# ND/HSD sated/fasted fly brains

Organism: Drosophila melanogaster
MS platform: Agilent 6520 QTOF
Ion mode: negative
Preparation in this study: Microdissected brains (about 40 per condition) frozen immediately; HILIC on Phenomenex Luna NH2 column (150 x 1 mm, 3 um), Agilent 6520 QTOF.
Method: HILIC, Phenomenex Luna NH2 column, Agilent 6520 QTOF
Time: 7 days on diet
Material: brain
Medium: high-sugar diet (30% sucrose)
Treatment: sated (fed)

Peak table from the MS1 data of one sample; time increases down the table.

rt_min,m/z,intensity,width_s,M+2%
30.70,270.881,1.8e3,49,-
30.70,285.047,1.2e3,117,-
30.70,193.054,1.0e3,39,-
30.70,247.046,7.9e2,18,-
30.70,254.907,6.4e2,23,-
30.72,457.832,1.5e3,101,-
30.72,293.893,9.7e2,16,-
30.72,196.904,9.6e2,11,-
30.72,177.040,8.9e2,29,-
30.72,134.974,6.7e2,39,-
30.74,208.070,1.9e3,52,-
30.74,356.995,1.2e3,11,-
30.74,294.887,1.2e3,10,-
30.74,253.018,1.0e3,19,-
30.74,214.914,9.9e2,38,-
30.74,247.050,8.6e2,10,-
30.74,358.877,8.4e2,10,-
30.74,177.043,8.2e2,15,-
30.74,399.861,8.1e2,48,-
30.74,416.875,7.9e2,8,-
30.75,235.181,8.6e2,31,-
30.75,209.067,6.5e2,15,-
30.77,287.912,6.9e2,17,-
30.77,209.934,6.7e2,18,-
30.82,165.019,8.6e2,25,-
30.82,212.913,8.0e2,18,-
30.84,288.909,1.9e3,48,-
30.84,356.994,1.1e3,35,-
30.84,314.900,1.0e3,30,-
30.84,416.871,9.2e2,48,-
30.84,141.016,6.5e2,25,-
30.85,520.849,8.4e2,20,-
30.87,186.973,1.1e3,22,-
30.89,293.890,1.0e3,46,-
30.89,254.907,6.8e2,33,-
30.89,612.784,6.6e2,32,-
30.90,439.874,9.8e2,27,-
30.92,723.480,1.8e3,119,-
30.92,810.962,7.9e2,38,-
30.92,724.994,6.5e2,17,-
30.94,1030.010,1.2e3,4,-
30.94,983.997,1.1e3,25,-
30.95,439.877,9.9e2,32,-
30.97,285.099,1.4e3,69,-
30.97,193.056,1.0e3,30,-
30.97,233.046,9.3e2,23,-
30.97,711.477,9.2e2,15,-
30.97,137.936,8.7e2,21,-
30.99,312.906,1.8e3,52,-
30.99,143.108,1.2e3,94,-
30.99,435.082,1.2e3,17,-
30.99,150.935,9.9e2,33,-
30.99,259.923,9.6e2,10,-
30.99,287.910,8.2e2,18,-
30.99,114.926,8.1e2,14,-
30.99,247.052,7.5e2,7,-
30.99,152.929,7.4e2,25,-
30.99,374.850,6.5e2,16,-
31.00,294.888,9.1e2,24,-
31.02,116.963,1.6e3,40,-
31.02,257.924,1.4e3,45,-
31.02,339.897,7.5e2,23,-
31.04,253.022,7.9e2,13,-
31.04,413.824,7.4e2,12,-
31.04,176.930,7.0e2,26,-
31.05,691.981,9.6e2,9,-
31.05,413.872,7.5e2,10,-
31.07,259.919,8.7e2,13,-
31.07,209.066,8.1e2,11,-
31.09,247.048,8.7e2,26,-
31.09,287.910,6.9e2,21,-
31.09,356.852,6.4e2,6,-
31.10,199.171,7.5e2,99,-
31.15,194.903,6.9e2,6,-
31.18,253.017,6.4e2,5,-
31.18,174.059,6.3e2,15,-
31.20,293.175,6.4e2,45,-
31.22,186.975,7.7e2,19,-
31.23,121.030,1.1e3,27,-
31.23,638.783,8.0e2,88,-
31.23,441.869,7.8e2,7,-
31.23,137.937,6.7e2,28,-
31.27,413.866,7.3e2,10,-
31.30,724.486,8.1e2,24,-
31.30,209.069,6.7e2,12,-
31.30,294.892,6.7e2,9,-
31.32,416.875,6.7e2,6,-
31.33,594.778,7.9e2,45,-
31.35,413.878,6.6e2,8,-
31.38,417.076,8.3e2,9,-
31.40,435.086,1.5e3,12,-
31.42,435.082,1.7e3,19,-
31.42,156.944,1.2e3,9,-
31.42,434.099,8.1e2,12,-
31.43,533.811,8.2e2,97,-
31.47,177.041,9.5e2,22,-
31.47,416.871,7.2e2,10,-
31.48,356.993,1.1e3,43,-
31.48,259.921,9.2e2,17,-
31.48,138.939,8.0e2,11,-
31.52,288.909,1.8e3,104,-
31.52,318.888,1.1e3,21,-
31.52,233.045,9.8e2,35,-
31.52,294.888,9.2e2,48,-
31.52,129.094,6.8e2,8,-
31.53,519.848,1.0e3,52,-
31.53,253.020,8.8e2,29,-
31.55,285.047,1.1e3,61,-
31.55,193.053,8.8e2,41,-
31.55,150.935,8.4e2,12,-
31.55,520.847,7.1e2,38,-
31.55,499.845,6.7e2,11,-
31.58,354.859,7.0e2,11,-
31.58,287.911,6.8e2,32,-
31.60,358.877,7.9e2,16,-
31.62,176.928,7.3e2,20,-
31.63,983.996,1.3e3,52,-
31.63,209.070,6.7e2,9,-
31.72,192.901,9.4e2,10,-
31.72,656.793,8.1e2,103,-
31.75,1030.010,7.4e2,25,-
31.75,552.814,6.6e2,5,-
31.77,415.874,9.2e2,89,-
31.78,318.889,9.8e2,26,-
31.78,413.871,8.3e2,12,-
31.78,260.918,6.9e2,25,-
31.83,517.849,8.7e2,15,-
31.83,137.937,6.7e2,21,-
31.88,710.476,1.1e3,23,-
31.90,710.467,8.2e2,8,-
31.90,517.856,7.4e2,6,-
31.92,234.922,1.2e3,9,-
31.93,192.904,1.1e3,17,-
31.95,724.485,8.1e2,34,-
31.95,434.972,6.4e2,39,-
31.97,194.941,1.1e3,15,-
31.97,249.026,8.2e2,7,-
31.97,330.916,8.1e2,16,-
31.98,578.816,1.6e3,45,-
31.98,235.181,1.1e3,29,-
32.00,1034.991,6.7e2,125,-
32.02,520.848,6.8e2,19,-
32.02,150.937,6.7e2,5,-
32.03,253.020,7.2e2,21,-
32.08,209.068,6.6e2,24,-
32.08,399.864,6.3e2,28,-
32.10,98.951,6.4e2,15,-
32.12,285.102,1.2e3,9,-
32.12,177.041,9.3e2,71,-
32.12,552.818,8.7e2,38,-
32.13,234.921,1.3e3,22,-
32.13,983.998,1.1e3,14,-
32.13,233.045,8.8e2,11,-
32.15,517.850,9.3e2,46,-
32.17,723.979,9.5e2,9,-
32.17,536.807,9.3e2,15,-
32.17,430.834,8.2e2,76,-
32.22,285.043,1.1e3,9,-
32.22,417.071,7.0e2,33,-
32.25,310.903,1.8e3,15,-
32.25,314.898,7.0e2,16,-
32.27,380.904,9.2e2,54,-
32.32,194.938,1.2e3,26,-
32.32,259.923,7.8e2,5,-
32.33,358.878,8.9e2,49,-
32.35,312.907,1.7e3,93,-
32.35,156.946,1.4e3,57,-
32.35,234.924,1.0e3,9,-
32.35,214.914,9.6e2,30,-
32.35,710.472,9.5e2,48,-
32.35,257.924,9.4e2,38,-
32.35,114.928,7.1e2,10,-
32.35,152.932,6.8e2,30,-
32.37,535.808,1.2e3,74,-
32.37,235.182,9.5e2,42,-
32.37,354.852,7.0e2,29,-
32.38,155.947,1.7e3,142,-
32.38,143.108,1.5e3,47,-
32.40,274.881,1.2e3,89,-
32.42,227.202,8.3e2,6,-
32.42,212.912,7.8e2,20,-
32.43,132.936,1.7e3,76,-
32.43,208.069,1.5e3,14,-
32.43,120.038,7.7e2,28,-
32.45,194.940,1.3e3,16,-
32.45,233.044,7.8e2,20,-
32.45,364.889,6.3e2,63,-
32.47,192.903,1.2e3,51,-
32.47,233.048,8.4e2,17,-
32.47,552.816,7.8e2,5,-
32.48,186.974,8.6e2,88,-
32.48,150.937,7.2e2,32,-
32.48,199.170,7.1e2,48,-
32.48,312.983,6.4e2,14,-
32.50,283.264,1.6e3,56,-
32.50,517.855,8.1e2,10,-
32.52,121.031,8.1e2,19,-
32.52,520.841,6.6e2,11,-
32.53,723.983,1.2e3,61,-
32.55,356.994,1.1e3,37,-
32.55,314.898,7.0e2,10,-
32.55,214.910,6.9e2,8,-
32.55,152.930,6.6e2,5,-
32.57,310.901,1.8e3,125,-
32.57,293.891,9.3e2,22,-
32.57,552.819,8.5e2,41,-
32.57,150.938,8.2e2,11,-
32.57,138.939,7.0e2,53,-
32.58,580.813,6.5e2,43,-
32.62,193.054,1.2e3,33,-
32.63,260.918,7.2e2,27,-
32.63,205.161,7.0e2,41,-
32.63,434.969,6.4e2,5,-
32.67,578.816,1.3e3,36,-
32.67,723.480,1.2e3,21,-
32.72,253.021,8.5e2,27,-
32.72,724.484,7.4e2,48,-
32.73,257.922,9.6e2,10,-
32.75,227.200,8.2e2,14,-
32.77,208.071,1.4e3,30,-
32.78,997.014,1.2e3,81,-
32.82,691.975,1.7e3,9,-
32.82,983.994,1.6e3,33,-
32.82,958.973,1.0e3,41,-
32.82,1031.979,9.7e2,11,-
32.82,261.062,8.3e2,18,-
32.82,186.971,8.1e2,7,-
32.82,807.991,7.5e2,35,-
32.82,969.005,7.3e2,44,-
32.88,285.099,1.4e3,77,-
32.90,352.855,1.2e3,9,-
32.90,257.924,8.8e2,28,-
32.90,233.046,8.4e2,22,-
32.90,711.483,7.3e2,9,-
32.92,196.902,6.4e2,12,-
32.93,283.263,1.4e3,17,-
32.93,352.859,1.2e3,27,-
32.93,477.838,7.6e2,52,-
32.95,455.837,8.4e2,13,-
32.97,288.907,1.3e3,8,-
32.97,285.047,1.2e3,68,-
32.97,195.033,6.3e2,11,-
32.98,253.018,7.0e2,10,-
33.05,710.476,8.0e2,32,-
33.07,358.879,7.5e2,38,-
33.07,354.854,7.5e2,59,-
33.07,233.043,7.4e2,18,-
33.08,247.049,9.5e2,36,-
33.08,724.491,6.3e2,5,-
33.10,710.467,6.7e2,10,-
33.13,186.973,8.4e2,10,-
33.13,227.201,6.4e2,45,-
33.15,285.101,1.2e3,9,-
33.15,318.891,8.3e2,19,-
33.15,253.020,7.3e2,11,-
33.15,417.073,6.3e2,23,-
33.17,283.263,1.4e3,8,-
33.18,193.054,1.1e3,90,-
33.20,199.170,8.9e2,36,-
33.22,577.817,6.6e2,31,-
33.25,156.946,1.4e3,35,-
33.25,552.818,7.0e2,53,-
33.28,121.029,8.4e2,53,-
33.30,294.890,7.5e2,76,-
33.30,517.846,6.9e2,6,-
33.30,969.001,6.5e2,46,-
33.32,1031.974,6.5e2,23,-
33.33,578.816,1.2e3,70,-
33.33,150.936,6.6e2,24,-
33.35,193.052,1.1e3,7,-
33.37,270.881,1.6e3,141,-
33.37,143.109,1.1e3,14,-
33.37,253.020,8.5e2,45,-
33.37,380.904,7.1e2,19,-
33.38,247.052,1.1e3,12,-
33.40,352.856,1.2e3,82,-
33.40,235.182,7.7e2,23,-
33.42,724.485,8.9e2,51,-
33.42,192.905,8.0e2,8,-
33.43,260.918,7.2e2,29,-
33.45,214.913,8.3e2,48,-
33.45,212.914,7.6e2,27,-
33.47,233.924,1.6e3,185,-
33.47,285.098,1.5e3,18,-
33.48,233.046,9.9e2,26,-
33.48,293.890,8.5e2,54,-
33.52,257.925,9.8e2,35,-
33.52,500.838,8.2e2,60,-
33.52,415.872,7.4e2,48,-
33.55,138.935,9.2e2,7,-
33.57,114.924,7.1e2,13,-
33.58,209.067,7.8e2,9,-
33.58,150.935,6.7e2,12,-
33.60,356.993,9.1e2,52,-
33.63,1030.012,9.5e2,93,-
33.63,249.021,8.6e2,11,-
33.63,517.851,8.1e2,44,-
33.63,958.967,6.3e2,9,-
33.65,1034.988,6.7e2,44,-
33.67,380.906,6.8e2,7,-
33.67,196.905,6.5e2,26,-
33.67,434.972,6.4e2,45,-
33.68,285.100,1.4e3,48,-
33.68,370.866,8.6e2,16,-
33.68,439.875,6.9e2,77,-
33.68,138.939,6.7e2,51,-
33.70,233.045,9.5e2,21,-
33.72,194.939,1.3e3,61,-
33.72,723.481,1.2e3,68,-
33.73,156.949,1.1e3,5,-
33.75,116.963,1.7e3,128,-
33.77,192.902,1.2e3,82,-
33.77,214.911,7.8e2,14,-
33.82,208.071,1.3e3,23,-
33.83,257.927,8.6e2,15,-
33.85,458.829,8.3e2,52,-
33.87,247.046,1.0e3,10,-
33.88,249.022,7.7e2,4,-
33.90,691.979,1.4e3,4,-
33.90,1015.984,1.3e3,216,-
33.90,1042.036,1.1e3,6,-
33.90,261.057,7.4e2,10,-
33.90,457.834,7.4e2,26,-
33.90,807.989,6.9e2,48,-
33.90,477.836,6.4e2,12,-
33.95,257.925,9.0e2,25,-
33.97,199.170,8.4e2,69,-
33.98,235.181,7.8e2,8,-
34.05,234.923,1.5e3,51,-
34.05,156.946,1.4e3,20,-
34.05,233.049,7.9e2,7,-
34.05,958.971,6.4e2,31,-
34.07,283.264,1.3e3,159,-
34.07,983.992,1.1e3,14,-
34.08,288.908,1.1e3,9,-
34.08,723.984,6.6e2,19,-
34.10,500.835,6.6e2,13,-
34.12,380.902,7.3e2,10,-
34.13,194.935,1.3e3,11,-
34.15,414.873,1.5e3,49,-
34.15,233.046,1.1e3,21,-
34.15,177.040,8.7e2,30,-
34.17,500.843,8.1e2,30,-
34.17,710.472,7.0e2,47,-
34.20,227.203,8.1e2,12,-
34.20,186.973,7.4e2,26,-
34.20,958.977,7.1e2,12,-
34.22,247.051,1.0e3,6,-
34.23,208.070,1.5e3,42,-
34.23,380.907,6.8e2,7,-
34.27,259.924,9.1e2,5,-
34.30,397.863,1.9e3,8,-
34.30,214.914,7.2e2,50,-
34.33,253.018,6.5e2,19,-
34.37,247.045,9.4e2,8,-
34.37,358.879,8.4e2,27,-
34.38,249.025,8.9e2,7,-
34.38,356.995,8.2e2,90,-
34.38,294.889,6.9e2,30,-
34.38,710.468,6.8e2,20,-
34.40,475.842,1.7e3,33,-
34.42,141.016,7.4e2,37,-
34.42,500.838,6.8e2,44,-
34.43,257.924,8.7e2,18,-
34.45,212.914,6.4e2,10,-
34.47,536.807,7.4e2,43,-
34.47,364.890,7.0e2,50,-
34.47,1034.992,6.7e2,22,-
34.55,723.983,9.9e2,6,-
34.57,314.899,8.7e2,7,-
34.60,458.828,7.0e2,11,-
34.62,293.888,6.4e2,20,-
34.67,414.874,1.5e3,81,-
34.68,691.975,9.1e2,52,-
34.68,710.473,7.4e2,93,-
34.70,456.834,1.6e3,13,-
34.70,270.884,1.0e3,7,-
34.75,192.905,1.0e3,7,-
34.77,257.927,9.2e2,21,-
34.77,177.038,8.9e2,11,-
34.77,265.148,6.7e2,11,-
34.80,983.998,1.2e3,45,-
34.80,193.055,1.2e3,41,-
34.80,227.201,8.0e2,13,-
34.80,209.068,6.6e2,34,-
34.82,194.938,1.8e3,87,-
34.82,234.921,1.4e3,36,-
34.82,247.050,1.2e3,17,-
34.82,370.868,1.0e3,19,-
34.83,132.936,1.7e3,44,-
34.83,312.906,1.2e3,60,-
34.83,233.045,1.2e3,56,-
34.83,364.889,7.1e2,32,-
34.83,212.913,6.9e2,20,-
34.83,176.932,6.6e2,11,-
34.83,710.973,6.3e2,18,-
34.85,435.084,1.1e3,42,-
34.85,196.903,8.8e2,13,-
34.85,417.075,6.6e2,25,-
34.87,457.830,7.2e2,44,-
